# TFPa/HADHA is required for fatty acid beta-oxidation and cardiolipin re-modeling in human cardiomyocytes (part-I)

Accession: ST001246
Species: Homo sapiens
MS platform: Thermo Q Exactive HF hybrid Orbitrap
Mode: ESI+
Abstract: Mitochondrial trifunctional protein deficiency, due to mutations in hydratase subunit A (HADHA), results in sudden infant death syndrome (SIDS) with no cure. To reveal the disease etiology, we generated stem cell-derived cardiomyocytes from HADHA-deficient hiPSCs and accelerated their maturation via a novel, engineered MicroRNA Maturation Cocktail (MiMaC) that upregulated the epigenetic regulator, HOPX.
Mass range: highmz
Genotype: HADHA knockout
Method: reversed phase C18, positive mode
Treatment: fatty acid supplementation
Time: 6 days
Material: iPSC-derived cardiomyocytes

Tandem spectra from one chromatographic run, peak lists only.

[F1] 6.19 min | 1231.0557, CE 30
mz = 93.9660; 304.1912; 304.2274; 313.8705; 430.4497; 588.5309; 665.5121; 712.5624
RelativeIntensity = 47; 88; 146; 45; 41; 1000; 812; 67

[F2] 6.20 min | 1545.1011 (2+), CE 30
mz = 72.9354; 73.8904; 74.0953; 82.2276; 123.8433; 131.2307; 164.0072; 167.9792; 184.0732; 200.5806; 278.9769; 304.2065; 332.5688; 418.8249; 506.2675; 710.8481; 790.5316; 791.5359; 798.5273; 799.5394; 867.1945; 1434.2804; 2453.3425
RelativeIntensity = 59; 50; 46; 62; 54; 58; 60; 201; 450; 65; 53; 300; 56; 70; 63; 66; 1000; 940; 494; 508; 66; 63; 64

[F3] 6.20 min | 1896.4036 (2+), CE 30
mz = 81.3924; 90.3165; 93.1220; 115.2177; 120.9664; 164.0083; 188.6853; 304.2184; 391.3199; 591.3994; 605.5477; 606.5509; 627.5317; 628.5378; 725.5046; 726.5157; 733.5081; 768.5497; 769.5521; 776.5563; 777.5557; 790.5324; 791.5321; 798.5361; 1201.5934; 2883.5684; 3397.2910
RelativeIntensity = 44; 48; 45; 48; 379; 479; 54; 365; 64; 55; 473; 260; 219; 85; 78; 61; 172; 1000; 516; 438; 305; 229; 92; 64; 51; 69; 60

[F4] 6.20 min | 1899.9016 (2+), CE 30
mz = 74.2811; 95.0855; 120.9662; 138.9674; 141.5762; 164.0086; 304.1979; 327.2271; 350.6153; 391.3211; 605.5513; 606.5486; 627.5284; 628.5340; 635.5397; 725.5109; 733.5074; 768.5505; 769.5509; 776.5551; 777.5612; 790.5305; 791.5352; 798.5321; 880.5774; 1236.6779
RelativeIntensity = 55; 71; 362; 59; 63; 648; 172; 59; 69; 131; 438; 96; 250; 90; 74; 88; 237; 1000; 397; 827; 387; 414; 130; 130; 63; 66

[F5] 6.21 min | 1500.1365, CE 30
mz = 71.0856; 79.0544; 81.0699; 83.0856; 85.1012; 93.0700; 95.0856; 97.1011; 107.0853; 109.1013; 111.1167; 121.1014; 123.1165; 135.1171; 265.2533; 266.2838; 279.2663; 304.2007; 308.2952; 363.2888; 364.2611; 391.3208; 392.2922; 514.3311; 605.5502; 613.5547; 746.5718; 754.5743
RelativeIntensity = 29; 29; 92; 53; 25; 42; 101; 46; 21; 54; 20; 45; 24; 31; 24; 29; 25; 17; 19; 42; 166; 458; 18; 15; 1000; 73; 18; 47

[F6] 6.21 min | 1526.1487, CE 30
mz = 81.0702; 83.0857; 93.0701; 95.0856; 120.9661; 121.1023; 135.1172; 145.8409; 160.3212; 164.0095; 187.2154; 277.0013; 304.2269; 364.2607; 390.2769; 391.3199; 509.2565; 605.5505; 631.5641; 714.0912; 768.5578; 776.5522; 780.5865; 790.5333; 874.6951
RelativeIntensity = 118; 97; 79; 248; 115; 56; 101; 55; 63; 96; 66; 60; 287; 283; 75; 755; 66; 466; 1000; 96; 100; 109; 61; 105; 64

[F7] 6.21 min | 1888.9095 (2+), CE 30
mz = 80.1545; 95.0857; 120.9665; 164.0082; 197.5096; 266.7687; 304.2176; 364.2581; 391.3221; 605.5496; 606.5502; 628.5435; 725.5088; 733.5073; 736.9285; 746.5541; 768.5522; 769.5543; 776.5547; 777.5545; 790.5385; 2138.9578
RelativeIntensity = 79; 102; 376; 624; 84; 86; 442; 160; 465; 900; 369; 94; 167; 124; 109; 105; 1000; 438; 387; 110; 128; 89

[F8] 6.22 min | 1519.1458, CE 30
mz = 81.0697; 83.0856; 92.3126; 95.0855; 97.1010; 109.1012; 120.9658; 121.1005; 131.5033; 135.1169; 164.0085; 184.0735; 211.7338; 240.1059; 274.2798; 293.2849; 304.1993; 605.5492; 606.5563; 627.5338; 631.5648; 632.5712; 768.5457; 769.5553; 776.5500; 790.5259
RelativeIntensity = 135; 106; 72; 295; 69; 104; 302; 94; 57; 83; 137; 220; 54; 65; 64; 72; 314; 919; 654; 98; 1000; 866; 419; 139; 66; 73

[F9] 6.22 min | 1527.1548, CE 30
mz = 75.7802; 81.0698; 83.0851; 93.0695; 95.0854; 97.1010; 109.1011; 121.1008; 148.1560; 164.0076; 184.0728; 304.2244; 364.2586; 391.3210; 392.3247; 605.5510; 606.5513; 631.5662; 632.5657; 710.7852; 957.1873
RelativeIntensity = 81; 450; 194; 133; 388; 190; 178; 120; 96; 151; 396; 384; 111; 906; 178; 651; 589; 1000; 651; 151; 97

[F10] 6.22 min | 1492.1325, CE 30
mz = 71.0856; 81.0699; 83.0856; 85.1012; 95.0856; 97.1013; 109.1013; 111.1167; 121.1013; 123.1166; 135.1170; 184.0734; 265.2524; 267.2690; 304.1971; 308.2945; 339.2906; 605.5499; 746.5737
RelativeIntensity = 31; 43; 49; 26; 63; 37; 39; 18; 23; 18; 21; 15; 29; 12; 13; 24; 10; 1000; 25

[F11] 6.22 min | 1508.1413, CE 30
mz = 79.0545; 81.0700; 83.0856; 91.0545; 93.0701; 95.0857; 97.0649; 97.1013; 107.0857; 109.1012; 119.0860; 121.1011; 123.1172; 131.0855; 135.1169; 184.0737; 266.2841; 279.2685; 304.1980; 360.3259; 363.2906; 364.2617; 391.2771; 391.3207; 391.3795; 392.2917; 613.5538; 754.5739
RelativeIntensity = 93; 147; 55; 24; 113; 125; 21; 26; 62; 55; 22; 96; 22; 16; 53; 19; 80; 79; 76; 21; 59; 293; 20; 1000; 24; 22; 113; 65

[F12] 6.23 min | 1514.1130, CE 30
mz = 71.0860; 81.0699; 85.3909; 95.0857; 97.1013; 109.1014; 120.9663; 164.0084; 184.0735; 304.1932; 304.2346; 441.2379; 605.5502; 627.5317; 645.5450; 712.3500; 725.5114; 768.5512
RelativeIntensity = 10; 18; 38; 51; 11; 11; 295; 372; 38; 25; 19; 32; 199; 251; 13; 11; 141; 1000

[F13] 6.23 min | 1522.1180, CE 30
mz = 81.0699; 83.0853; 95.0852; 106.8137; 109.1011; 120.9661; 121.1011; 145.9980; 164.0082; 279.2652; 304.1964; 304.2308; 348.2723; 493.2607; 605.5533; 627.5324; 635.5345; 725.5051; 733.5093; 768.3961; 768.5500; 776.5555; 790.7088
RelativeIntensity = 106; 40; 107; 23; 28; 683; 27; 30; 725; 35; 62; 47; 27; 45; 238; 324; 47; 160; 263; 42; 1000; 706; 24

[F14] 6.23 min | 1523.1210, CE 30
mz = 76.0829; 81.0698; 92.3207; 95.0854; 97.1015; 118.7173; 120.9663; 164.0082; 165.0117; 279.2699; 304.1910; 304.2298; 392.1125; 493.2672; 537.6390; 605.5471; 606.5518; 627.5276; 628.5336; 712.3275; 725.5049; 726.5087; 733.5116; 734.5179; 768.5537; 769.5518; 776.5530; 777.5607
RelativeIntensity = 48; 102; 55; 100; 67; 53; 929; 935; 50; 68; 112; 98; 62; 49; 50; 242; 195; 333; 227; 60; 103; 66; 223; 199; 1000; 862; 705; 744

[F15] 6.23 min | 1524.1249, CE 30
mz = 93.0700; 95.0860; 120.9659; 157.4805; 164.0081; 165.0105; 304.2128; 385.1120; 391.3192; 396.2926; 416.0286; 605.5490; 606.5496; 627.5280; 628.5345; 629.5425; 712.3340; 726.5084; 733.5124; 734.5066; 735.5159; 768.5450; 769.5535; 770.5516; 774.0453; 776.5488; 777.5602; 778.5632
RelativeIntensity = 112; 88; 902; 84; 1000; 99; 409; 81; 106; 81; 81; 305; 156; 129; 163; 170; 105; 95; 96; 122; 91; 393; 694; 387; 86; 323; 702; 306

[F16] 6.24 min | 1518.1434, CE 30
mz = 70.1348; 71.0854; 81.0697; 83.0856; 83.2684; 95.0852; 120.9662; 121.1016; 141.5522; 152.3923; 164.0082; 176.0777; 184.0728; 232.2555; 304.2243; 463.5351; 605.5496; 631.5649; 768.5485; 1271.7566
RelativeIntensity = 44; 54; 103; 97; 41; 191; 44; 47; 48; 47; 65; 47; 76; 52; 176; 44; 864; 1000; 67; 51

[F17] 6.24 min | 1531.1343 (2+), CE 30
mz = 81.0701; 98.9181; 110.5315; 120.9664; 141.1787; 164.0083; 197.4038; 255.3041; 304.1902; 304.2305; 400.1750; 402.8617; 605.5555; 606.5543; 643.5680; 712.5628; 733.5180; 768.5535; 776.5490; 777.5609; 1314.6310; 2361.0269
RelativeIntensity = 137; 101; 105; 463; 106; 705; 115; 107; 246; 234; 113; 101; 170; 180; 216; 263; 195; 113; 833; 1000; 112; 144

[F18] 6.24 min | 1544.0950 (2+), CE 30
mz = 90.4214; 130.8181; 147.0145; 164.0075; 167.9801; 184.0727; 185.9899; 304.1928; 304.2339; 441.2339; 506.2657; 605.5556; 631.5615; 655.4955; 710.8193; 790.5321; 798.5416; 1221.9689; 1572.4230
RelativeIntensity = 29; 28; 32; 29; 125; 139; 64; 83; 55; 33; 40; 38; 55; 39; 62; 1000; 567; 32; 42

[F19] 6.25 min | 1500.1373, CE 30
mz = 71.0856; 79.0541; 81.0699; 83.0854; 85.1012; 93.0700; 95.0857; 97.1011; 109.1007; 111.1168; 121.1013; 123.1168; 135.1167; 184.0733; 247.2419; 265.2523; 266.2822; 279.2682; 304.2013; 308.2954; 363.2887; 364.2618; 391.3203; 605.5502; 613.5559; 712.3713; 746.5834; 754.5651
RelativeIntensity = 19; 13; 89; 55; 16; 40; 100; 54; 69; 16; 48; 19; 38; 78; 12; 14; 20; 16; 53; 18; 46; 195; 520; 1000; 74; 13; 51; 44

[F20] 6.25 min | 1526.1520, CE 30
mz = 81.0699; 93.0698; 95.0854; 97.1011; 107.0857; 109.1013; 113.4916; 120.9652; 121.1010; 135.1166; 140.4374; 164.0079; 184.0736; 270.7908; 304.2209; 364.2616; 390.2714; 391.3195; 605.5503; 631.5656
RelativeIntensity = 202; 72; 229; 56; 50; 98; 48; 50; 66; 50; 45; 68; 285; 48; 187; 72; 148; 876; 1000; 598

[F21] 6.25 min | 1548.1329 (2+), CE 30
mz = 85.3563; 120.9660; 164.0083; 304.1908; 304.2296; 522.3873; 605.5400; 712.4684; 759.5329; 768.5559; 776.5535; 790.5265; 794.5690; 802.5731; 2357.5723
RelativeIntensity = 93; 561; 626; 249; 274; 129; 134; 199; 188; 1000; 229; 134; 516; 921; 149

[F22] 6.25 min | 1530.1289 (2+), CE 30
mz = 75.3579; 82.7869; 120.9661; 164.0088; 184.0727; 304.2184; 605.5475; 643.5621; 712.5289; 733.5131; 776.5509; 790.5334; 791.5391; 2656.4419; 2969.8984
RelativeIntensity = 68; 70; 115; 168; 92; 419; 366; 323; 141; 415; 1000; 262; 144; 100; 97

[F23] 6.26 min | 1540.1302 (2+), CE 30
mz = 79.8810; 89.3944; 89.7968; 120.9665; 164.0087; 164.9614; 304.2248; 653.5433; 768.5525; 794.5693; 2109.6975
RelativeIntensity = 131; 153; 145; 209; 585; 159; 362; 159; 532; 1000; 179

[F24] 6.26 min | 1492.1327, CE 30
mz = 71.0857; 81.0699; 95.0856; 97.1012; 109.1011; 111.1168; 121.1005; 184.0735; 243.7449; 304.2110; 605.5500
RelativeIntensity = 22; 28; 83; 40; 25; 22; 23; 109; 20; 106; 1000

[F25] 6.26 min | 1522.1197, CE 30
mz = 120.9663; 164.0085; 166.7779; 304.2161; 325.2542; 605.5425; 627.5266; 712.3588; 733.5172; 768.5453; 776.5495; 1205.4408
RelativeIntensity = 630; 696; 103; 691; 120; 152; 160; 165; 202; 1000; 752; 129

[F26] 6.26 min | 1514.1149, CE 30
mz = 109.1020; 120.9661; 128.4453; 131.0636; 135.3121; 164.0077; 210.9053; 304.2061; 383.8829; 594.0017; 605.5502; 627.5310; 710.8554; 725.5117; 768.5497
RelativeIntensity = 59; 256; 51; 61; 48; 367; 50; 291; 58; 63; 228; 102; 75; 110; 1000

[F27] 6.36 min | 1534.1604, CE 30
mz = 73.1603; 81.0698; 84.0889; 90.2381; 95.0856; 97.3677; 98.7798; 168.0126; 304.2265; 334.3006; 363.2900; 389.3044; 392.2946; 538.4743; 580.2748; 657.6675; 710.8162; 962.8774; 970.5031
RelativeIntensity = 119; 206; 123; 132; 144; 117; 151; 137; 190; 129; 299; 1000; 594; 154; 166; 147; 171; 143; 154

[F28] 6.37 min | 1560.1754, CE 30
mz = 79.0542; 81.0702; 95.0851; 107.0854; 150.6074; 195.5651; 250.8610; 304.2166; 322.3704; 389.3053; 392.2940; 639.5742; 712.6927; 767.3207
RelativeIntensity = 96; 101; 85; 103; 92; 76; 77; 496; 100; 1000; 450; 149; 92; 89

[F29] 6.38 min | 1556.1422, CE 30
mz = 90.5358; 120.9660; 140.0542; 164.0083; 185.0696; 210.0092; 304.1854; 304.2218; 373.8656; 511.9073; 563.8025; 776.5532; 777.5601; 802.5728; 803.5674; 937.7690; 1190.4091; 1190.7058; 1536.8158
RelativeIntensity = 209; 1000; 203; 872; 260; 251; 428; 887; 214; 249; 267; 401; 354; 875; 998; 224; 316; 223; 229

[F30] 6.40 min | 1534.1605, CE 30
mz = 95.0858; 103.9572; 106.0033; 107.0854; 113.5405; 128.0170; 135.1903; 173.3033; 188.2633; 294.3165; 304.1959; 363.2921; 389.3069; 392.2932; 623.8433; 725.5972; 965.7672
RelativeIntensity = 132; 110; 118; 108; 113; 123; 136; 114; 114; 156; 470; 250; 1000; 565; 118; 111; 109

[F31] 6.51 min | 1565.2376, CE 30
mz = 71.0729; 86.0965; 130.4812; 146.9819; 184.0735; 304.2126; 330.3073; 640.2878; 652.6003; 776.5931; 835.6649
RelativeIntensity = 39; 188; 36; 184; 155; 231; 36; 42; 897; 593; 1000

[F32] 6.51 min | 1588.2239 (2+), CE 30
mz = 70.4285; 85.7138; 86.0965; 146.9818; 184.0740; 189.4239; 234.5260; 304.2011; 380.4297; 652.6003; 653.6016; 710.9048; 774.5399; 776.5923; 777.6057; 835.6652; 836.6718; 1108.6824; 1588.2072; 2910.9641
RelativeIntensity = 64; 71; 386; 306; 155; 67; 69; 289; 73; 1000; 690; 107; 100; 760; 510; 940; 937; 68; 719; 83

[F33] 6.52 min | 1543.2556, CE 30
mz = 86.0963; 125.0002; 130.6009; 184.0734; 238.1232; 287.6283; 301.8214; 304.1924; 304.2325; 359.9905; 455.2571; 643.7721; 713.3716; 713.4920; 813.6797
RelativeIntensity = 72; 20; 12; 1000; 11; 11; 11; 30; 24; 11; 12; 12; 18; 12; 65

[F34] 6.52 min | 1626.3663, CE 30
mz = 86.0964; 98.9846; 104.1069; 124.9999; 184.0734; 185.0766; 304.2033; 813.6817; 814.6856
RelativeIntensity = 102; 15; 20; 69; 1000; 48; 18; 46; 35

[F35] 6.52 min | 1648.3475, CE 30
mz = 71.0730; 75.4763; 86.0964; 146.9817; 198.0892; 201.6233; 304.2108; 577.0460; 652.4886; 652.6013; 653.6057; 712.0071; 743.1223; 759.8680; 776.5923; 777.5942; 835.6660; 836.6689
RelativeIntensity = 35; 31; 325; 293; 56; 25; 159; 27; 44; 890; 643; 37; 28; 33; 481; 488; 1000; 905

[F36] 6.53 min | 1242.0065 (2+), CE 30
mz = 71.0732; 72.5085; 86.0965; 86.2846; 92.8485; 146.9818; 220.1936; 275.3112; 304.2188; 612.6027; 652.6002; 653.6025; 654.6076; 698.7502; 713.1653; 718.7398; 776.5927; 777.5986; 835.6660; 836.6714; 837.6688; 862.6947; 1499.8013; 1648.3274; 1649.3320; 2111.8020; 2172.1519; 2261.6821
RelativeIntensity = 31; 21; 306; 23; 25; 208; 19; 16; 89; 24; 962; 390; 24; 16; 25; 21; 646; 229; 1000; 402; 72; 18; 21; 25; 34; 18; 19; 19

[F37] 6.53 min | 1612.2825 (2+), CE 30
mz = 76.2434; 86.0961; 104.1070; 124.9997; 137.6242; 184.0735; 185.0763; 304.2251; 359.9042; 387.7743; 652.5993; 653.6010; 713.1917; 813.6768; 814.6850; 835.6640; 836.6693; 1356.9294; 1544.8361; 2324.5991
RelativeIntensity = 12; 66; 16; 23; 13; 1000; 60; 57; 16; 12; 50; 17; 17; 70; 102; 23; 17; 13; 15; 13

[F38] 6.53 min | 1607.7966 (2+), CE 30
mz = 86.0965; 90.3109; 125.0001; 146.9819; 149.8158; 184.0733; 229.1079; 229.7122; 304.2130; 394.2642; 408.6648; 602.0781; 652.6003; 653.6021; 713.3618; 776.5947; 777.5945; 809.6539; 835.6670; 836.6702; 837.6664; 961.5680; 2188.3511; 2619.5234
RelativeIntensity = 242; 38; 54; 89; 42; 1000; 45; 42; 264; 42; 46; 40; 367; 222; 75; 372; 198; 156; 443; 343; 54; 50; 49; 49

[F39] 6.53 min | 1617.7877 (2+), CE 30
mz = 73.8690; 86.0967; 102.4607; 146.9817; 184.0726; 204.7587; 285.1459; 304.2208; 529.6486; 652.6012; 653.6011; 776.5871; 777.5965; 820.5860; 835.6661; 836.6691; 837.6658; 1572.9641; 1672.2698; 1675.2881; 2299.6116
RelativeIntensity = 63; 298; 70; 120; 294; 87; 73; 406; 86; 1000; 388; 699; 498; 114; 730; 519; 85; 118; 98; 82; 86

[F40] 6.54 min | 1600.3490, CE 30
mz = 71.0729; 86.0965; 98.9842; 104.1068; 124.9998; 184.0734; 185.0767; 787.6714; 788.6757; 813.6895; 814.6879
RelativeIntensity = 12; 84; 11; 18; 52; 1000; 58; 21; 21; 22; 23

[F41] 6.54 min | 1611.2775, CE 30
mz = 71.0729; 86.0964; 124.9994; 184.0734; 304.1909; 304.2341; 652.5953; 653.6017; 713.5082; 776.5942; 813.6912; 835.6607
RelativeIntensity = 11; 117; 35; 1000; 36; 16; 40; 15; 13; 14; 58; 25

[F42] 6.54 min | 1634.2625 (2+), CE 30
mz = 81.2039; 86.0964; 90.3329; 105.8391; 140.0305; 146.9818; 184.0733; 304.1907; 304.2318; 357.0450; 596.0764; 652.5980; 653.6055; 776.5904; 777.5934; 835.6674; 836.6700
RelativeIntensity = 42; 215; 36; 36; 39; 170; 211; 152; 88; 38; 42; 755; 446; 604; 422; 1000; 994

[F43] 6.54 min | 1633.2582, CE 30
mz = 71.0727; 86.0963; 92.8479; 96.4438; 109.7437; 126.2768; 146.2906; 146.9818; 184.0735; 188.2883; 207.6144; 304.2162; 402.8014; 436.5214; 464.4803; 612.6052; 652.5993; 776.5931; 835.6671; 1085.4314; 1239.3477
RelativeIntensity = 32; 249; 33; 25; 25; 27; 27; 129; 174; 28; 31; 131; 30; 31; 28; 44; 790; 539; 1000; 28; 32

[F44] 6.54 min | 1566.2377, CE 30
mz = 71.2688; 86.0965; 98.3273; 146.9819; 155.4094; 169.4485; 169.4685; 184.0742; 304.1891; 304.2306; 338.0210; 579.1500; 652.6014; 653.6031; 712.8030; 712.9493; 776.5911; 777.5961; 835.5103; 835.6675; 836.6682; 948.7003; 1411.1401
RelativeIntensity = 33; 360; 36; 314; 37; 34; 37; 233; 101; 129; 38; 32; 768; 617; 59; 40; 460; 502; 40; 830; 1000; 36; 41

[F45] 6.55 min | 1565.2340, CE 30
mz = 71.0734; 80.5990; 86.0965; 104.6850; 113.9181; 146.9815; 153.2134; 184.0729; 238.9548; 304.2191; 461.0783; 652.5994; 713.4348; 776.4677; 776.5934; 835.6670
RelativeIntensity = 33; 38; 320; 33; 31; 231; 44; 150; 34; 186; 32; 955; 44; 36; 658; 1000

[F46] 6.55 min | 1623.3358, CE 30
mz = 71.0728; 86.0965; 89.8472; 128.6479; 132.9486; 146.9818; 184.0730; 198.0885; 304.1937; 626.5848; 627.5875; 652.6002; 653.4911; 653.6048; 713.3831; 750.5771; 751.5785; 776.5939; 777.5947; 809.6523; 810.6557; 835.6646; 836.6677; 1143.3768
RelativeIntensity = 72; 649; 35; 46; 33; 525; 150; 142; 206; 777; 746; 1000; 52; 748; 53; 702; 457; 653; 419; 735; 679; 803; 875; 44

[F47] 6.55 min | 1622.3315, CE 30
mz = 71.0733; 78.7802; 86.0964; 146.9816; 184.0731; 198.0895; 304.1940; 304.2304; 626.5837; 652.6008; 653.6027; 737.9430; 750.5759; 776.5887; 809.6503; 835.6646; 1195.8464; 1340.6489; 1352.1006; 1622.3179
RelativeIntensity = 33; 27; 468; 326; 71; 51; 96; 60; 815; 1000; 49; 32; 609; 544; 794; 852; 34; 33; 34; 71

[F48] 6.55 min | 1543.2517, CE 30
mz = 86.0963; 125.0002; 184.0733; 304.1951; 712.8041; 813.6765; 943.5687; 1032.0013
RelativeIntensity = 75; 19; 1000; 42; 14; 73; 11; 10

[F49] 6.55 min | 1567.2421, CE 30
mz = 84.6315; 86.0962; 138.0641; 146.9818; 165.4471; 184.0733; 262.1334; 304.2051; 619.8461; 652.5971; 653.5975; 654.6037; 706.0202; 776.5901; 777.5922; 778.5939; 835.6698; 836.6662; 837.6660; 1014.2199
RelativeIntensity = 93; 377; 115; 387; 97; 1000; 107; 465; 103; 735; 913; 410; 100; 482; 620; 213; 695; 883; 479; 120

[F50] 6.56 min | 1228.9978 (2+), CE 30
mz = 71.0728; 86.0965; 86.2847; 92.8481; 97.4092; 146.9817; 198.0892; 304.1896; 304.2324; 612.6243; 626.5838; 627.5890; 652.6003; 653.6011; 750.5765; 751.5772; 776.5948; 777.5975; 809.5010; 809.6520; 810.6516; 835.6663; 836.6705; 837.6666; 1236.1840; 1454.7686; 1622.2957; 1623.2926
RelativeIntensity = 28; 478; 25; 26; 24; 290; 27; 86; 47; 26; 412; 156; 896; 321; 410; 186; 739; 279; 26; 537; 254; 1000; 467; 25; 25; 27; 38; 43

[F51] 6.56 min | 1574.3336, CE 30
mz = 86.0965; 104.1069; 124.9998; 184.0733; 185.0766; 304.2216; 787.6711; 788.6671
RelativeIntensity = 99; 10; 46; 1000; 50; 29; 45; 35
